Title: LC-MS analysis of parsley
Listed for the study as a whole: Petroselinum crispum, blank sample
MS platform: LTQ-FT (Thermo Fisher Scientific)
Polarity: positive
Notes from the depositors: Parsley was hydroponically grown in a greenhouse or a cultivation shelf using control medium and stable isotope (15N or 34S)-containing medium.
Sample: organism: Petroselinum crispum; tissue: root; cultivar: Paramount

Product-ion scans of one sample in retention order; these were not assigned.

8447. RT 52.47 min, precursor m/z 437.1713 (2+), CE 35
130.063 3
299.663 23
308.141 16
320.318 4
321.158 14
362.878 21
363.742 86
364.369 7
371.931 11
372.697 70
373.336 5
398.849 7
399.815 17
427.437 100
428.320 37
564.273 7
565.269 3
566.253 7

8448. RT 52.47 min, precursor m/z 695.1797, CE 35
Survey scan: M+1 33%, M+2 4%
299.107 7
300.201 3
315.159 100
316.153 16
447.197 5
563.170 51
564.192 13
609.129 2

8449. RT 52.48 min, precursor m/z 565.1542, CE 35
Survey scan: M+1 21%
271.104 100
403.267 3
433.218 48
435.263 4
546.289 2
547.380 2

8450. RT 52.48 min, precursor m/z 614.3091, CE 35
257.054 16
339.037 11
357.326 18
442.207 11
460.344 15
467.378 60
485.334 13
527.496 11
539.149 12
549.106 17
550.369 17
569.501 13
582.495 23
595.601 58
596.444 100
597.502 11
598.492 15
604.656 21

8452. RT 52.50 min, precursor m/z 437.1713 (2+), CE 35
179.117 3
299.581 20
308.111 18
320.306 3
321.233 12
362.853 23
363.775 82
371.800 11
372.729 65
389.991 4
398.923 11
399.744 15
419.141 3
427.438 100
428.337 38
564.289 8
565.229 6
566.251 9

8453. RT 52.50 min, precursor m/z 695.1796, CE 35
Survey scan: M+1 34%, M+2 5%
299.160 6
300.147 2
315.140 100
316.121 10
447.212 5
563.153 53
564.241 9

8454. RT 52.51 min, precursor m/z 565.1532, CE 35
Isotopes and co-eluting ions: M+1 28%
271.066 100
403.190 3
433.103 44
435.250 4
436.317 2
546.424 3
547.424 3

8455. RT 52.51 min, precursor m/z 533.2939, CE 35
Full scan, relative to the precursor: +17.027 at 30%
177.102 10
201.122 10
203.150 8
325.225 10
341.209 8
353.188 76
371.331 8
386.660 12
391.298 9
403.206 18
411.277 8
459.498 23
468.107 21
468.859 25
503.283 8
514.257 12
515.293 100
524.374 18

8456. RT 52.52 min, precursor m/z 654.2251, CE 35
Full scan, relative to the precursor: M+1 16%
271.092 75
272.099 68
273.160 38
295.122 7
325.236 13
365.263 7
380.294 13
420.240 8
435.301 11
519.324 20
520.326 22
521.244 100
522.350 12
609.451 16
610.423 8
617.160 8
635.168 18
636.213 27

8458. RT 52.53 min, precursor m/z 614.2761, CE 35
257.063 17
357.187 21
435.333 20
442.256 25
453.315 23
467.281 54
485.159 13
523.444 12
528.327 11
539.511 18
549.159 10
553.506 10
564.342 26
582.131 19
591.733 11
595.472 45
596.387 100
597.340 17

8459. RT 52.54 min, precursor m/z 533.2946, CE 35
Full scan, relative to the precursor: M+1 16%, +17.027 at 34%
201.026 9
219.117 8
221.067 13
222.176 10
271.045 22
311.244 11
353.206 74
371.426 10
402.991 18
404.352 9
433.704 11
468.364 22
473.268 8
489.505 12
497.345 12
506.335 11
515.277 100
516.352 7

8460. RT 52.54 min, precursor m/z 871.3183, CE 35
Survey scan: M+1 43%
435.238 24
546.435 13
563.650 17
564.339 60
566.503 13
595.366 8
613.344 9
693.375 7
724.327 91
741.719 18
742.458 73
778.369 15
796.446 9
809.459 9
827.466 37
835.175 14
852.252 8
853.351 100

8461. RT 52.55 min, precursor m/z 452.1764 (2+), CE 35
308.136 52
336.036 6
362.708 6
371.716 28
378.761 49
379.397 7
387.796 89
414.910 24
433.350 6
434.376 11
435.460 8
436.242 100
442.616 6
443.475 16
467.248 8
564.285 8
596.305 33
597.427 5

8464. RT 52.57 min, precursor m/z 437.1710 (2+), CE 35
299.704 23
308.158 9
321.264 13
326.530 3
363.834 100
364.803 4
372.643 63
373.249 17
390.537 2
399.818 16
405.976 2
428.092 45
428.844 10
565.295 3
566.291 5
568.394 2
582.165 4
598.362 2

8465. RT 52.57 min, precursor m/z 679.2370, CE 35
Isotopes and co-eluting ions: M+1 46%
328.369 3
374.290 4
532.376 9
549.776 4
550.416 100
564.469 3
635.366 5
647.187 2
660.516 5
661.369 26

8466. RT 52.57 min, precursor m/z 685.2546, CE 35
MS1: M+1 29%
479.408 3
520.258 4
538.411 2
564.175 3
623.404 8
641.361 100
667.503 10

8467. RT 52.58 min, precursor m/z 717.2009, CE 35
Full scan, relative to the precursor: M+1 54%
271.180 11
274.265 100
275.247 20
292.236 24
494.505 7
538.380 6
569.616 7
582.803 8
585.514 7
588.426 14
626.405 8
657.477 6
672.747 8
673.550 14
678.501 6
685.419 11
698.697 18
699.354 17

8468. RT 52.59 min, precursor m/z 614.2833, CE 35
215.146 17
256.987 31
289.150 11
325.235 26
357.198 24
435.313 18
442.224 14
449.492 12
453.318 19
467.415 23
489.273 15
539.297 20
564.157 38
582.427 48
595.441 56
596.463 100
597.274 10
604.662 16

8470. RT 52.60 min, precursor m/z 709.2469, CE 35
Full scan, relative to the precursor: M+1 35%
207.115 4
270.982 4
322.262 7
340.186 7
369.381 2
401.365 6
507.620 2
547.429 3
579.416 9
642.454 3
647.522 17
663.444 11
665.254 4
673.500 6
679.201 5
690.469 18
691.480 100
700.517 4

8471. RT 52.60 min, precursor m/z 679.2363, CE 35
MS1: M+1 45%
288.048 2
328.354 2
532.470 7
546.169 4
550.423 100
599.244 3
635.431 7
660.512 4
661.442 31

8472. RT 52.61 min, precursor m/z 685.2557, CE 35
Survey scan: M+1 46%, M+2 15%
538.285 2
564.253 4
623.354 13
641.307 100
667.467 5

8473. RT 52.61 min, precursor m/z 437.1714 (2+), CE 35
299.608 19
300.282 4
308.068 8
321.265 16
326.287 3
335.245 3
363.727 100
364.369 32
372.623 69
373.334 19
399.652 17
400.374 5
419.242 3
428.157 57
428.931 10
565.218 3
566.242 6
582.299 6

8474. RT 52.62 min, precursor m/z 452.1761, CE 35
178.977 5
308.173 57
336.213 9
350.272 5
362.880 11
371.682 29
378.876 61
387.678 83
388.301 8
398.797 8
414.794 26
417.271 5
420.718 5
433.290 12
434.344 9
436.231 100
436.886 11
443.334 13

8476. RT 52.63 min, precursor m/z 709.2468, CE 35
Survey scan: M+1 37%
322.318 6
381.030 4
401.330 4
508.110 6
547.488 6
564.390 4
577.330 4
579.321 7
580.324 5
647.651 16
663.501 9
664.484 4
665.404 6
673.480 4
679.275 7
690.932 29
691.668 100
692.610 5

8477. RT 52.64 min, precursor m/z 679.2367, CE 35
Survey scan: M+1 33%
374.401 3
405.325 2
418.148 2
532.433 7
533.412 2
546.379 2
550.343 100
551.409 30
635.340 2
636.380 4
661.350 23
662.422 14

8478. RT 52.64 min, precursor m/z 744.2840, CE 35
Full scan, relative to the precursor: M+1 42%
272.050 72
308.959 30
564.418 24
579.362 39
581.356 46
582.344 32
596.326 36
597.355 100
650.311 23
670.493 57
700.471 34
716.932 35
718.772 32
721.666 36
722.956 31
725.439 85
726.495 99
727.277 30

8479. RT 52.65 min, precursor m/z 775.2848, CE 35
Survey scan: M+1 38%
271.064 28
384.175 3
397.219 22
411.481 3
413.311 3
428.268 30
433.141 20
578.287 6
580.235 86
581.356 6
595.380 4
609.318 3
613.435 4
641.745 3
645.426 5
745.434 100
756.232 10
757.374 11

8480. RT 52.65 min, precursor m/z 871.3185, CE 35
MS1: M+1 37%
419.304 10
564.465 18
565.350 25
566.366 10
597.262 37
615.304 44
708.602 17
724.566 5
725.554 36
726.467 100
743.221 28
744.389 99
798.228 6
828.312 8
829.356 8
837.385 6
854.657 28
855.474 60

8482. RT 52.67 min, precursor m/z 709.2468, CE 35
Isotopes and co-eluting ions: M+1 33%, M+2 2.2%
391.320 5
423.177 7
532.326 9
534.334 8
546.250 10
552.329 26
562.851 7
563.501 5
564.515 11
580.250 9
581.437 10
647.568 7
663.537 6
674.830 7
675.487 9
691.582 100
692.492 64
693.414 11

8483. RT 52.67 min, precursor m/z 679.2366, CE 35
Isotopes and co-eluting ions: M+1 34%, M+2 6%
374.369 4
406.449 2
526.460 2
532.368 6
533.387 7
550.361 100
551.440 45
594.514 2
618.411 3
635.241 4
636.194 2
637.423 3
643.585 3
661.349 29
662.306 19

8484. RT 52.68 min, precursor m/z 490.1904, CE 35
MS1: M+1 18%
168.951 6
184.077 19
193.113 17
225.097 100
284.341 4
326.230 5
333.134 17
343.346 42
344.246 10
345.312 4
419.099 7
437.266 6
454.655 4
455.374 7
471.825 18
472.575 49
473.530 15
480.889 4

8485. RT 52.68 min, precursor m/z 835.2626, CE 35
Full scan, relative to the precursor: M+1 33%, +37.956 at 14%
271.172 69
281.053 2
313.218 2
355.270 2
367.304 2
433.154 12
519.162 100
569.382 5
587.364 11
748.948 2
791.569 3
799.319 3
816.515 4
817.352 9

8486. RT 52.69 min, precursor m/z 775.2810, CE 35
271.066 26
356.350 3
384.425 3
397.269 25
428.295 31
433.146 15
565.412 3
578.293 4
579.699 4
580.339 66
581.305 6
612.980 8
645.236 3
646.109 2
745.441 100
746.496 4
756.339 6
757.503 14

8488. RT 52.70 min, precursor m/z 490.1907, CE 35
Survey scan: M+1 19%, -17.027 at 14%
165.067 3
169.033 5
184.132 14
193.002 14
225.047 100
284.296 2
326.192 3
332.675 2
333.307 11
343.280 28
344.314 5
416.202 3
419.197 4
437.242 6
454.846 8
471.396 5
472.423 30
473.273 15

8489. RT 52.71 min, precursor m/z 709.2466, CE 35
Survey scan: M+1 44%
489.217 10
529.666 7
532.287 16
546.263 15
552.383 48
563.436 13
564.418 11
581.389 11
618.496 11
635.260 21
647.648 8
663.720 7
666.363 10
674.328 18
675.461 17
691.551 100
692.390 62
693.294 12

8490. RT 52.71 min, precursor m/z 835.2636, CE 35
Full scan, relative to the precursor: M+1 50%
271.065 65
433.315 6
519.143 100
569.253 3
587.336 4
687.412 4
799.369 5
816.320 5
817.270 12

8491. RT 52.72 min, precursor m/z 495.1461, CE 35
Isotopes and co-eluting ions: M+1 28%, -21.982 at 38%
227.064 2
247.125 5
271.030 6
409.219 8
433.318 3
451.257 100

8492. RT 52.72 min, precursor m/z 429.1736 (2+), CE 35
145.081 12
161.933 10
179.030 34
275.667 13
277.240 11
290.156 6
308.205 57
327.196 7
355.713 19
363.706 10
364.767 98
391.684 12
411.270 16
419.464 7
420.331 24
550.285 100
551.349 8
584.345 16

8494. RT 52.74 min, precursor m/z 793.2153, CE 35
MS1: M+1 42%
271.164 100
433.151 4
519.138 98
527.422 3
545.284 22
664.425 4
774.573 8
775.506 6

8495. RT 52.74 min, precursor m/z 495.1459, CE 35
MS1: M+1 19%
227.071 4
247.112 5
271.169 6
409.222 8
433.182 3
451.219 100
480.251 2

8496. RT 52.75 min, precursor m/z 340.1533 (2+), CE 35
129.968 50
243.005 5
243.855 5
266.765 98
302.686 38
303.338 7
308.110 5
308.793 15
321.346 5
322.340 9
331.714 68
372.316 17
374.284 8
429.404 5
532.435 5
550.404 100
551.369 18
604.351 4

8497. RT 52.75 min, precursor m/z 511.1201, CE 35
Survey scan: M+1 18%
323.061 2
332.318 7
377.368 4
389.373 3
390.382 2
422.896 3
425.270 6
446.151 4
446.975 4
447.774 2
449.237 3
465.239 2
467.253 100
475.095 3
480.577 2
492.293 5
493.264 15
501.397 2

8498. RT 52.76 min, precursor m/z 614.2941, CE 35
215.089 7
257.040 40
289.094 8
325.084 18
357.169 29
435.260 21
453.370 12
467.209 14
485.376 8
538.550 9
539.420 23
564.318 26
568.331 14
582.429 37
587.812 8
595.397 18
596.414 100
597.390 11

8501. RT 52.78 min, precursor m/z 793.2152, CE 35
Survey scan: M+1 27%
271.072 100
272.148 2
313.130 2
433.082 7
475.183 2
519.159 87
520.162 5
545.348 18
596.556 2
597.506 3
664.406 4
762.420 2
774.436 5
775.379 7

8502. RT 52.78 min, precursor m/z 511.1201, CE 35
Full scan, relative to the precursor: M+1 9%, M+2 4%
377.220 3
382.310 2
390.462 2
425.094 7
467.168 100
492.486 9
493.375 6

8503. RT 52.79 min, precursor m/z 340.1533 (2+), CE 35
129.973 43
243.214 5
266.720 94
302.876 48
308.405 18
321.275 5
322.140 7
331.780 70
372.298 17
373.245 4
374.203 5
404.270 3
429.385 6
447.247 6
532.354 7
550.366 100
551.346 18
604.259 4

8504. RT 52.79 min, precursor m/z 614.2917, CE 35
215.125 9
257.166 21
289.183 8
325.177 14
357.080 12
418.260 7
435.265 14
452.242 7
453.317 15
467.231 10
485.314 15
539.276 14
564.427 22
578.297 11
582.308 23
595.487 32
596.352 100
597.485 19

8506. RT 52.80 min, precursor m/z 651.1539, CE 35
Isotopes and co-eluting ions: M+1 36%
271.088 100
403.294 3
433.162 5
475.272 4
519.269 61
565.129 6

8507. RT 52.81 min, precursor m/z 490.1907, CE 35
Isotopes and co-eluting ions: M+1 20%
169.110 6
184.031 17
185.185 8
193.066 19
194.168 9
225.058 100
226.086 60
333.384 12
334.281 11
419.439 3
420.158 4
437.172 4
438.115 4
455.005 7
456.221 5
472.462 26
473.282 23
474.260 10

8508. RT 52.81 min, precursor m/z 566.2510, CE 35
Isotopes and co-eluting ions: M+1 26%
259.184 100
271.076 46
272.102 46
274.095 50
318.300 5
387.787 6
388.435 13
404.210 6
419.295 16
420.252 4
428.266 5
433.137 24
434.192 27
437.460 9
463.415 6
491.374 27
547.525 11
548.407 39

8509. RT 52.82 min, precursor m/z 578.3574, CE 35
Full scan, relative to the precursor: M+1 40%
177.153 14
248.145 100
274.173 2
330.779 3
341.714 2
345.337 3
537.468 3
560.293 5

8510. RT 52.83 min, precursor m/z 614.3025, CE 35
257.067 15
289.315 7
325.135 12
357.254 13
435.366 9
441.315 8
467.349 13
484.473 4
485.285 8
489.118 5
539.209 19
564.305 18
568.659 6
569.678 6
582.292 21
595.380 34
596.381 100
597.373 19

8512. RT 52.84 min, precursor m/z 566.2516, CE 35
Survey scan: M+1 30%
205.093 5
259.158 100
271.110 48
272.053 34
274.081 38
388.324 17
418.773 6
419.451 11
428.252 4
433.162 16
434.187 22
436.285 5
437.209 10
445.325 5
463.212 6
491.381 35
547.461 5
548.398 40

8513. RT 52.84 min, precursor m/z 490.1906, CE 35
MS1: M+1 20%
165.005 3
169.084 6
170.070 3
184.090 23
185.167 5
193.041 16
194.154 11
225.070 100
226.048 55
333.210 8
334.142 7
420.156 4
438.270 4
455.205 7
456.164 5
472.390 22
473.315 23
474.315 12

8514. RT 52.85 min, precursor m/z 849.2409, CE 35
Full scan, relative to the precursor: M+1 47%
271.056 70
367.271 4
433.070 9
475.217 4
519.256 100
520.147 4
539.399 5
565.142 5
583.318 6
601.285 6
754.633 3
763.080 4
786.934 5
813.320 3
824.824 2
830.515 13
831.275 33

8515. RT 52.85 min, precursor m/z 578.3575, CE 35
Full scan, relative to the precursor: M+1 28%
177.099 14
248.177 100
288.192 2
303.252 3
331.345 30
345.404 3
546.492 3
559.909 5
560.585 4
569.070 2

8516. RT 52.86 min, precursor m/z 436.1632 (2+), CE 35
179.025 3
299.619 3
308.097 18
320.122 8
362.898 39
363.803 14
371.683 58
372.444 29
390.022 3
398.771 20
399.519 9
418.416 4
427.392 100
428.328 8
564.272 12
565.245 4
566.409 3
742.458 4

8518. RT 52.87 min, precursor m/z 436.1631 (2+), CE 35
130.053 3
179.053 5
282.765 4
298.663 3
308.113 18
320.145 9
362.794 48
371.711 73
372.340 11
389.732 3
398.781 25
417.357 5
418.470 4
427.209 100
427.833 21
564.251 19
724.370 3
742.374 6

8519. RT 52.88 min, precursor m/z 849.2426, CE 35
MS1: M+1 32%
271.129 68
313.281 3
367.269 3
433.129 9
519.176 100
565.429 3
582.776 4
590.311 2
601.286 4
787.231 9
795.138 3
801.133 2
812.983 4
813.754 3
823.760 3
830.583 10
831.335 34

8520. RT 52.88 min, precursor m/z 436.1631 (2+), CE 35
282.857 4
298.674 3
299.630 5
308.125 16
320.132 6
321.039 4
362.912 40
363.767 14
371.851 72
372.749 9
389.881 4
398.865 21
399.839 3
418.429 4
427.503 100
564.294 15
724.473 4
742.400 5
